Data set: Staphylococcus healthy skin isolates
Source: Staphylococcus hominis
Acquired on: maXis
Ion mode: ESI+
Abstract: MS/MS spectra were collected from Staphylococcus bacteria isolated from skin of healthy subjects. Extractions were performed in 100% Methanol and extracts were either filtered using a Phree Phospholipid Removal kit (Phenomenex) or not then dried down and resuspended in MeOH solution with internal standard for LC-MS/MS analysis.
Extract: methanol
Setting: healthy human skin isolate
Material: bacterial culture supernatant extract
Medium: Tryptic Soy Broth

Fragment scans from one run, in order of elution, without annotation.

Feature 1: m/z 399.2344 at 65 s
No.,m/e,norm. int.
1,116.0730,18
2,158.0944,95
3,159.0976,16
4,173.0938,17
5,175.1185,75
6,188.0708,120
7,189.0742,20
8,197.1260,66
9,205.0946,72
10,206.1025,15
11,227.1015,16
12,230.1173,25
13,244.1337,19
14,258.1507,20
15,332.1364,16
16,382.2053,30
17,397.2261,17
18,399.2330,999

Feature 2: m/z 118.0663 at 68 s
No.,m/e,norm. int.
1,91.0578,34
2,118.0669,999

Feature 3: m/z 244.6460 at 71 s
No.,m/e,norm. int.
1,86.0891,320
2,101.1085,426
3,104.0529,692
4,120.0846,413
5,129.1009,628
6,130.0848,481
7,146.0655,476
8,147.1114,595
9,197.1103,375
10,201.1019,329
11,208.1077,350
12,209.1296,489
13,211.1425,396
14,213.1250,329
15,217.1345,822
16,219.1367,320
17,242.1438,417
18,243.1323,999

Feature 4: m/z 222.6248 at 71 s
No.,m/e,norm. int.
1,84.0478,662
2,104.0532,988
3,105.0595,331
4,120.0827,426
5,130.0501,552
6,131.0519,547
7,141.1017,731
8,166.0653,347
9,166.0835,747
10,166.1278,452
11,173.1265,999
12,176.1111,342
13,177.1049,363
14,178.0777,410
15,201.1171,683
16,204.0887,347
17,209.1319,579
18,213.1630,526

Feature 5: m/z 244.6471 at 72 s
No.,m/e,norm. int.
1,104.0508,418
2,110.0712,257
3,121.0755,216
4,129.1034,277
5,130.0509,508
6,130.0913,254
7,147.0753,464
8,147.1096,213
9,181.0910,304
10,187.0833,239
11,197.1331,345
12,217.1038,257
13,217.1361,999
14,226.1149,280
15,226.1552,327
16,227.1416,213
17,229.1349,213
18,243.1468,850

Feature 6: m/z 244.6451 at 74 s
No.,m/e,norm. int.
1,84.0801,494
2,86.0980,394
3,97.0645,394
4,112.1124,323
5,131.0609,469
6,146.0585,429
7,147.0813,656
8,147.1114,560
9,151.0505,318
10,151.0933,318
11,167.0814,338
12,169.1046,469
13,175.1250,520
14,212.0920,323
15,217.1312,999
16,226.1555,722
17,242.1527,515
18,243.1242,530

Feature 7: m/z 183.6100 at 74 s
No.,m/e,norm. int.
1,86.0842,420
2,86.1014,83
3,110.0721,961
4,111.0764,274
5,112.0845,388
6,116.0647,433
7,126.0495,356
8,138.0945,185
9,153.1143,261
10,156.0830,350
11,157.1345,522
12,164.0642,318
13,165.0739,382
14,165.1027,802
15,182.0550,83
16,182.0819,999

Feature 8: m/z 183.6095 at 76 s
No.,m/e,norm. int.
1,86.0992,728
2,93.0453,449
3,95.0467,170
4,110.0708,999
5,116.0697,263
6,156.0736,376
7,157.1329,397
8,160.0755,210
9,165.0563,146
10,165.0854,267
11,165.1037,955
12,166.0554,393
13,167.0313,162
14,182.0586,214
15,182.0793,275

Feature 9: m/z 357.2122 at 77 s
No.,m/e,norm. int.
1,86.0953,105
2,114.1073,86
3,129.0975,133
4,147.0736,95
5,173.0965,110
6,183.1188,111
7,189.0833,90
8,209.0942,120
9,226.1145,120
10,229.1170,88
11,242.1489,999
12,243.1301,171
13,243.1570,145
14,244.1408,146
15,244.1729,93
16,294.1482,90
17,339.2089,163
18,357.2137,817

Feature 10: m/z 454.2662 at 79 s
No.,m/e,norm. int.
1,147.0755,92
2,180.0751,232
3,211.1047,326
4,215.1397,452
5,216.1464,81
6,227.1021,106
7,228.1342,679
8,229.1181,285
9,229.1548,732
10,230.1133,74
11,244.1297,999
12,245.1322,128
13,266.1190,75
14,307.1363,87
15,408.2400,77
16,436.2310,194
17,452.2236,154
18,454.2641,830

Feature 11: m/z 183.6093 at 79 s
No.,m/e,norm. int.
1,86.0969,195
2,87.0997,250
3,110.0695,999
4,111.1443,238
5,147.0984,366
6,159.9430,73
7,159.9741,347
8,164.1193,335
9,165.1005,426
10,165.1878,292
11,181.0916,317
12,182.0567,420
13,182.0811,414

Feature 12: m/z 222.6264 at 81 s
No.,m/e,norm. int.
1,84.0430,234
2,86.0938,122
3,101.1040,95
4,115.0892,548
5,120.0825,526
6,129.0940,97
7,130.0505,999
8,144.0840,120
9,166.0817,128
10,166.1165,206
11,168.1065,130
12,173.1298,516
13,175.1195,128
14,178.0850,95
15,182.1292,112
16,201.1263,378
17,207.1430,179
18,213.0858,236

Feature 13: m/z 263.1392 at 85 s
No.,m/e,norm. int.
1,86.0951,57
2,110.0715,20
3,129.1007,33
4,130.0891,26
5,147.1140,19
6,157.1344,349
7,158.1405,26
8,171.1131,20
9,185.1290,165
10,187.1078,50
11,188.0698,30
12,205.0970,57
13,216.1131,20
14,226.1597,20
15,230.1536,24
16,244.1642,268
17,245.1697,58
18,263.1385,999

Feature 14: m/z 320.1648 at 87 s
No.,m/e,norm. int.
1,104.0523,228
2,171.1145,205
3,172.1189,516
4,173.1287,604
5,187.0750,236
6,189.1214,397
7,201.1232,936
8,215.1367,201
9,217.1360,928
10,218.1395,257
11,219.1489,211
12,221.0926,220
13,245.1319,999
14,246.1294,245
15,247.1541,211
16,302.1155,232
17,303.1044,198
18,320.1677,736

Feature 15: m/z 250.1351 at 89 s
No.,m/e,norm. int.
1,102.0491,73
2,104.0560,349
3,110.0740,140
4,112.0879,65
5,120.0820,999
6,121.0791,126
7,156.0779,636
8,175.1180,73
9,207.1210,96
10,217.0832,66
11,219.1465,752
12,220.1559,66
13,234.1277,76
14,235.1171,467
15,236.1234,66
16,247.1445,312
17,248.1541,63
18,250.1375,235

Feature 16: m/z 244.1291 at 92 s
No.,m/e,norm. int.
1,86.1002,81
2,104.0533,78
3,147.0776,93
4,165.0997,60
5,175.0909,60
6,181.0667,54
7,181.1018,73
8,198.1284,91
9,202.1157,60
10,215.1380,111
11,225.1272,54
12,226.1204,112
13,226.1405,56
14,227.0993,141
15,227.1377,110
16,239.0988,59
17,242.1531,81
18,244.1283,999

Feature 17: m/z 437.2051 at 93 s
No.,m/e,norm. int.
1,136.0764,44
2,203.1027,999
3,204.1048,83
4,207.1142,131
5,230.1134,74
6,235.1119,48
7,244.1285,759
8,245.1296,58
9,408.2324,47
10,428.2504,79
11,437.2010,121

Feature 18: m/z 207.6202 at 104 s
No.,m/e,norm. int.
1,84.0470,285
2,86.0947,45
3,90.0568,46
4,101.0722,126
5,101.0994,44
6,103.0696,50
7,115.0887,186
8,130.0492,999
9,143.1171,382
10,148.0935,60
11,148.1132,50
12,161.0782,49
13,171.1094,88
14,178.0575,57

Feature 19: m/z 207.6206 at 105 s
No.,m/e,norm. int.
1,84.0470,414
2,85.0485,293
3,102.0582,172
4,130.0495,999
5,135.0934,229
6,138.1308,205
7,143.1087,555
8,143.1178,538
9,144.1185,215
10,166.1212,357
11,171.1154,515
12,181.0909,225
13,186.9861,138
14,187.0710,145
15,189.0751,246
16,198.0888,178
17,206.0506,252
18,206.1118,192

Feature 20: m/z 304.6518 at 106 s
No.,m/e,norm. int.
1,85.0306,421
2,97.0269,220
3,98.0605,122
4,104.0553,249
5,109.0316,133
6,110.0735,163
7,127.0392,345
8,129.0989,200
9,145.0475,190
10,146.0605,199
11,147.1159,193
12,175.0914,164
13,182.0630,117
14,230.0829,217
15,244.1645,999
16,245.1274,120
17,245.1711,189
18,263.1312,170

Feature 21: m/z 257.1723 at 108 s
No.,m/e,norm. int.
1,86.1002,816
2,101.0594,366
3,110.0693,781
4,112.0884,360
5,120.0823,605
6,127.0839,605
7,129.0957,456
8,130.0507,646
9,147.1148,688
10,171.1127,660
11,175.1227,404
12,186.1283,349
13,223.1529,498
14,231.1140,387
15,234.1220,366
16,239.1383,432
17,251.1513,999
18,257.1733,422

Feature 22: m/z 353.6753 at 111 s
No.,m/e,norm. int.
1,110.0716,394
2,115.0881,216
3,120.0755,159
4,127.0901,302
5,129.1006,162
6,147.1122,272
7,157.1311,167
8,175.0889,999
9,182.0827,263
10,197.1307,182
11,203.0847,451
12,205.0829,160
13,240.1324,181
14,244.1415,278
15,245.0758,201
16,260.1969,394
17,263.1019,241
18,352.1639,166

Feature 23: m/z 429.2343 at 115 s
No.,m/e,norm. int.
1,169.1340,136
2,183.1495,107
3,197.1299,202
4,198.1318,76
5,211.1429,107
6,217.1175,113
7,227.1030,93
8,229.1534,128
9,244.1270,999
10,245.1131,818
11,246.1182,86
12,296.1967,111
13,314.1711,161
14,343.1605,77
15,391.1859,119
16,409.1940,70
17,427.2112,74
18,427.2567,224

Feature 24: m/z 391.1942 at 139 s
No.,m/e,norm. int.
1,104.0534,317
2,129.1028,256
3,164.0757,214
4,230.0814,211
5,244.1646,999
6,245.1257,227
7,248.0939,722
8,322.1762,193
9,327.1370,229
10,349.1779,228
11,352.1826,270
12,373.1791,550
13,373.6770,257
14,374.1826,277
15,382.1881,842
16,382.6885,346
17,383.1821,236
18,391.1936,354

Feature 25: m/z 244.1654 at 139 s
No.,m/e,norm. int.
1,84.0411,189
2,86.0837,73
3,86.0993,350
4,87.1006,70
5,118.0882,89
6,120.0793,137
7,132.1016,865
8,133.1100,76
9,144.1010,77
10,166.0736,86
11,185.1504,90
12,197.0968,129
13,197.1301,999
14,198.0765,70
15,198.1326,206
16,200.0892,103
17,225.1241,309
18,226.0971,68

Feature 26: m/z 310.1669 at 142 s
No.,m/e,norm. int.
1,102.0552,44
2,104.0539,999
3,116.0712,93
4,120.0760,66
5,130.0514,101
6,147.0754,65
7,195.1127,68
8,201.1050,78
9,217.1315,81
10,223.1166,44
11,226.1514,99
12,244.1032,55
13,244.1318,55
14,244.1649,556
15,245.1655,119
16,251.1211,155
17,279.1201,144
18,310.1688,162

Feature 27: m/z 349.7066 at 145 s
No.,m/e,norm. int.
1,120.0656,72
2,143.1181,859
3,144.1210,83
4,171.1122,999
5,171.1477,111
6,172.1167,79
7,183.1471,490
8,184.1531,101
9,199.1083,168
10,211.1424,326
11,215.1371,81
12,217.1169,664
13,218.1178,98
14,268.1635,145
15,294.1772,139
16,312.1906,586
17,313.1887,93
18,318.1644,263

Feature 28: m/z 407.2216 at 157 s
No.,m/e,norm. int.
1,116.0706,578
2,147.0757,386
3,183.1492,641
4,187.0766,241
5,197.1280,200
6,199.1803,180
7,213.1578,270
8,215.1361,373
9,216.1230,221
10,217.1180,999
11,231.1197,189
12,235.0830,428
13,242.1559,215
14,243.1321,751
15,244.1262,888
16,312.1956,360
17,357.2081,218
18,372.1389,639

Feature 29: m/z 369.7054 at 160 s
No.,m/e,norm. int.
1,116.0711,999
2,117.0737,53
3,218.0928,46
4,236.1036,130
5,254.1122,146
6,264.0956,89
7,272.1260,96
8,349.1869,89

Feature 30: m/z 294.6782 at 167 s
No.,m/e,norm. int.
1,86.0994,42
2,95.0599,155
3,116.0712,688
4,122.0733,83
5,183.1499,64
6,235.1543,537
7,246.1268,49
8,251.1512,44
9,263.1141,51
10,263.1506,999
11,264.1521,105

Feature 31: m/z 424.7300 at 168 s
No.,m/e,norm. int.
1,116.0668,58
2,187.1020,46
3,201.1217,43
4,215.1422,269
5,225.0990,41
6,229.1558,999
7,230.1100,58
8,230.1356,83
9,230.1579,132
10,244.1252,85
11,250.1199,46
12,283.1415,48
13,293.1532,43
14,322.1486,58
15,350.1747,42
16,358.1684,49
17,382.7100,93
18,397.7122,86

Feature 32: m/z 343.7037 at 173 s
No.,m/e,norm. int.
1,116.0710,275
2,156.0761,112
3,183.1475,68
4,197.1095,69
5,197.1229,65
6,199.1833,97
7,213.0771,68
8,213.1227,66
9,213.1565,67
10,214.1285,292
11,215.1315,127
12,217.1186,109
13,225.1008,74
14,229.1530,999
15,230.1130,105
16,230.1546,154
17,243.1384,93
18,253.0897,119

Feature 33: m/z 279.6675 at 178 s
No.,m/e,norm. int.
1,86.0975,100
2,98.0605,46
3,103.0602,50
4,120.0814,999
5,121.0825,107
6,166.0865,674
7,167.0860,158
8,167.1201,61
9,169.1342,105
10,171.1498,517
11,172.1499,79
12,183.1318,96
13,197.1247,145
14,199.1441,530
15,200.1448,95
16,250.1814,47
17,263.1391,185
18,278.1296,51

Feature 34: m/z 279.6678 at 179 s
No.,m/e,norm. int.
1,120.0824,999
2,126.0518,91
3,144.0119,51
4,166.0876,585
5,167.0929,64
6,167.1206,77
7,169.1326,93
8,171.1500,323
9,178.0598,67
10,182.1138,85
11,183.1179,60
12,197.1328,145
13,199.1503,261
14,200.1479,67
15,263.1182,90
16,263.1491,207
17,264.1343,105
18,276.1862,60

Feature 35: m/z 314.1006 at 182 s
No.,m/e,norm. int.
1,86.0550,86
2,103.0307,41
3,116.0465,118
4,120.0564,88
5,132.0608,42
6,201.0736,49
7,217.0807,999
8,218.0765,91
9,229.0740,87
10,229.0983,182
11,230.1002,53
12,239.0620,43
13,244.9444,63
14,245.0117,49
15,245.0688,619
16,246.0644,74
17,283.0759,44
18,302.0746,202

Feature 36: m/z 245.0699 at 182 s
No.,m/e,norm. int.
1,98.0345,71
2,120.0512,101
3,141.0741,67
4,197.0436,153
5,197.0800,999
6,198.0696,59
7,198.1442,103
8,218.0890,157
9,229.0631,67
10,245.0682,624

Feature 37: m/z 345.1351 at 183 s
No.,m/e,norm. int.
1,110.0435,191
2,116.0407,673
3,148.0429,79
4,178.0940,180
5,183.1079,98
6,184.1208,86
7,187.0448,79
8,215.0867,86
9,223.0696,96
10,223.1023,158
11,229.0637,97
12,229.0956,999
13,231.0747,97
14,249.0366,101
15,251.0624,166
16,251.0893,384
17,263.0866,94
18,324.1370,104

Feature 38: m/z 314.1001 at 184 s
No.,m/e,norm. int.
1,86.0646,114
2,98.0367,109
3,127.0672,105
4,132.0674,196
5,166.0446,120
6,201.0677,132
7,211.0924,143
8,217.0111,120
9,217.0812,983
10,229.1023,136
11,233.0342,132
12,245.0664,999
13,246.0706,225
14,260.0636,130
15,264.0724,140
16,270.0120,109
17,285.0833,118
18,314.1028,114

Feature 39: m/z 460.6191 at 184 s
No.,m/e,norm. int.
1,118.0583,999
2,183.0674,105
3,199.0633,105
4,216.0717,104
5,217.0806,135
6,221.0725,163
7,227.0468,141
8,229.0628,204
9,229.0957,371
10,245.0565,212
11,249.0619,294
12,251.0777,140
13,269.0802,99
14,279.0598,139
15,287.0864,129
16,315.0757,165
17,344.0995,370
18,346.0855,171

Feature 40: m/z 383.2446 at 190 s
No.,m/e,norm. int.
1,86.0970,49
2,147.0750,133
3,169.1343,73
4,183.1471,52
5,185.1630,250
6,186.1690,40
7,211.1395,69
8,213.1585,259
9,227.1019,93
10,244.1279,999
11,245.1316,110
12,310.2105,76
13,326.2420,126

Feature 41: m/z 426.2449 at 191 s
No.,m/e,norm. int.
1,116.0717,82
2,188.0796,44
3,215.1388,101
4,229.1537,999
5,230.1564,89
6,236.1025,122
7,237.1031,52
8,254.1119,120
9,264.0989,67
10,331.1743,53
11,349.1860,46
12,377.1819,95

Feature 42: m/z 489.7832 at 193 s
No.,m/e,norm. int.
1,116.0709,348
2,171.1485,118
3,173.1280,271
4,199.1453,104
5,201.1263,113
6,202.1266,80
7,203.1039,485
8,217.1353,84
9,226.1181,275
10,229.1539,823
11,230.1569,112
12,245.1239,94
13,326.2066,999
14,327.2123,232
15,340.1624,347
16,342.1816,92
17,453.2423,225
18,455.2671,91

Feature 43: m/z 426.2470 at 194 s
No.,m/e,norm. int.
1,86.0997,130
2,116.0734,251
3,167.0826,116
4,185.1649,175
5,201.1294,117
6,213.1571,153
7,215.1349,624
8,223.1577,174
9,229.1528,999
10,230.1583,147
11,236.0972,119
12,244.1301,280
13,254.1103,367
14,261.1621,129
15,329.1598,156
16,342.2180,117
17,377.1737,210
18,400.2180,134

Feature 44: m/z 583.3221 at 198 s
No.,m/e,norm. int.
1,116.0712,695
2,203.1008,432
3,212.0785,240
4,215.1420,210
5,217.1312,255
6,225.1261,197
7,226.1578,243
8,229.1503,999
9,230.1123,642
10,230.1540,222
11,244.1205,282
12,245.1111,401
13,251.1521,347
14,334.1778,236
15,337.2226,275
16,410.2062,267
17,440.2538,245
18,580.3102,360

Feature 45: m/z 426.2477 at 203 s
No.,m/e,norm. int.
1,215.1395,63
2,229.1537,999
3,230.1566,127
4,236.1011,84
5,247.1537,46
6,254.1101,101
7,264.0894,45
8,265.1678,48
9,275.1417,55
10,293.1584,138
11,349.1855,60
12,377.1784,50
13,426.2418,47

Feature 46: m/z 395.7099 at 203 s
No.,m/e,norm. int.
1,110.0735,168
2,116.0726,216
3,136.0723,112
4,166.0608,155
5,169.0920,118
6,217.1286,119
7,229.0933,114
8,229.1526,999
9,237.1251,225
10,245.1298,121
11,247.1454,591
12,261.1284,125
13,280.1288,136
14,348.2057,200
15,350.2108,190
16,351.1768,118
17,376.2015,164
18,378.2015,107

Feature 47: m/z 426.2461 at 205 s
No.,m/e,norm. int.
1,116.0734,175
2,195.0836,69
3,197.1289,130
4,215.1402,110
5,226.1233,73
6,229.1544,999
7,236.1159,104
8,247.1481,74
9,263.1399,128
10,267.1388,64
11,272.1289,125
12,293.1567,118
13,293.1859,69
14,296.1935,76
15,325.1850,67
16,360.1898,110
17,366.2000,64
18,426.2411,84

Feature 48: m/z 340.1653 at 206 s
No.,m/e,norm. int.
1,110.0702,40
2,155.0766,38
3,162.0817,32
4,179.0809,58
5,191.1075,34
6,207.1099,80
7,217.1035,34
8,219.1137,35
9,224.1472,32
10,229.1369,40
11,234.1227,641
12,235.1334,66
13,240.1259,44
14,291.1341,32
15,313.1252,32
16,325.1341,54
17,326.1908,38
18,340.1648,999

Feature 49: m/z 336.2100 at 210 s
No.,m/e,norm. int.
1,86.0970,159
2,120.0811,769
3,121.0837,70
4,132.1014,999
5,133.1054,79
6,167.1215,66
7,169.1329,112
8,171.1488,419
9,195.1103,172
10,197.1299,89
11,199.1432,310
12,200.1436,73
13,217.1374,134
14,245.1257,89
15,279.1719,79
16,294.1807,55
17,296.1978,101
18,314.1820,118

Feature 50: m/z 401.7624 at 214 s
No.,m/e,norm. int.
1,116.0700,72
2,166.0616,120
3,178.1312,54
4,186.1397,43
5,211.1448,57
6,229.1072,87
7,229.1528,999
8,230.1568,112
9,233.1384,59
10,234.1217,170
11,243.1354,77
12,251.1493,403
13,252.1523,88
14,261.1319,56
15,291.2295,47
16,324.2330,54
17,364.2297,212
18,376.1944,151

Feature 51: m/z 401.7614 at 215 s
No.,m/e,norm. int.
1,116.0668,337
2,117.0656,78
3,166.0611,149
4,215.1430,91
5,221.1032,85
6,229.1541,999
7,230.1620,192
8,234.1195,147
9,243.1272,95
10,244.1297,76
11,251.1503,586
12,279.1430,129
13,284.1648,75
14,319.2074,89
15,346.2328,108
16,364.2005,76
17,364.2321,107
18,376.1978,95

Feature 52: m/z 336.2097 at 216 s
No.,m/e,norm. int.
1,120.0831,999
2,126.0623,284
3,132.1014,610
4,167.1185,347
5,170.1355,229
6,171.1497,690
7,172.1591,275
8,199.1460,428
9,200.1477,241
10,213.1598,343
11,218.1385,305
12,241.1348,237
13,249.9731,258
14,251.0203,233
15,280.1750,229
16,296.1546,288
17,299.1694,250
18,314.1878,411

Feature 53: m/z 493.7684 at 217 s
No.,m/e,norm. int.
1,104.0544,106
2,116.0716,999
3,120.0776,99
4,183.1508,232
5,187.1432,180
6,211.1359,109
7,217.1298,131
8,229.1237,176
9,229.1553,872
10,230.1604,126
11,235.1471,215
12,244.1198,113
13,244.1371,123
14,251.1458,104
15,252.1446,155
16,263.1381,333
17,337.2167,106
18,492.2233,110

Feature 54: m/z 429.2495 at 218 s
No.,m/e,norm. int.
1,116.0722,132
2,158.0813,73
3,171.0925,90
4,174.0597,176
5,215.1359,108
6,227.1525,176
7,228.1326,65
8,228.1612,97
9,229.1534,999
10,230.1583,101
11,271.1116,83
12,298.1737,234
13,299.1049,457
14,300.1093,73
15,308.1730,81
16,316.1624,120
17,412.1947,71
18,429.2491,485

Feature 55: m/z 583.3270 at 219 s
No.,m/e,norm. int.
1,116.0714,305
2,183.1487,504
3,195.1217,312
4,205.0913,217
5,211.1466,291
6,215.1339,446
7,217.1379,243
8,226.1226,338
9,229.1529,997
10,230.1178,999
11,245.1124,620
12,263.1382,476
13,286.1679,227
14,311.1867,231
15,360.1939,296
16,383.2221,310
17,397.2073,222
18,428.2705,213

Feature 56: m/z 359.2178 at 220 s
No.,m/e,norm. int.
1,116.0717,932
2,130.0511,134
3,133.0627,256
4,152.0787,144
5,166.0625,322
6,211.1437,136
7,217.1150,134
8,229.1528,999
9,230.1515,383
10,233.1497,173
11,235.0840,147
12,251.1314,183
13,252.1333,132
14,261.1344,216
15,279.1266,348
16,279.1374,315
17,296.1132,153
18,330.1770,157

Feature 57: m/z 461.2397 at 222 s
No.,m/e,norm. int.
1,110.0722,86
2,116.0729,245
3,120.0832,67
4,189.1277,76
5,205.0945,96
6,208.1147,68
7,211.1444,97
8,217.1317,98
9,223.1515,72
10,228.0744,72
11,229.1533,999
12,230.1042,116
13,231.1642,71
14,247.1236,69
15,263.1395,211
16,310.2148,98
17,366.1788,76
18,461.2428,85

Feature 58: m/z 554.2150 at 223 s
No.,m/e,norm. int.
1,86.0991,49
2,116.0700,145
3,183.1510,52
4,185.1653,59
5,211.1439,57
6,227.0970,49
7,229.1514,336
8,230.1160,56
9,231.1649,57
10,245.1127,999
11,246.1088,70
12,324.1577,63
13,326.2069,168
14,327.2131,94
15,342.1816,54
16,407.1633,223
17,535.2602,62
18,554.2133,245

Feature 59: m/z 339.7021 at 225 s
No.,m/e,norm. int.
1,86.0925,183
2,116.0710,999
3,168.0887,72
4,171.0946,70
5,183.0859,70
6,185.1097,156
7,186.1131,70
8,195.0886,162
9,211.1462,71
10,212.1174,809
11,213.1220,128
12,223.0789,131
13,238.1044,88
14,240.1164,150
15,257.1334,66
16,325.2021,540
17,327.2051,71
18,338.2017,72

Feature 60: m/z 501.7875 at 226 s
No.,m/e,norm. int.
1,116.0708,158
2,120.0829,124
3,166.0847,77
4,183.1462,106
5,199.1416,112
6,213.1614,97
7,215.1391,80
8,217.1336,81
9,229.1557,999
10,230.1220,99
11,243.1301,90
12,245.1324,67
13,263.1458,84
14,272.1627,78
15,279.1779,90
16,370.2129,69
17,376.2154,73
18,383.2277,253
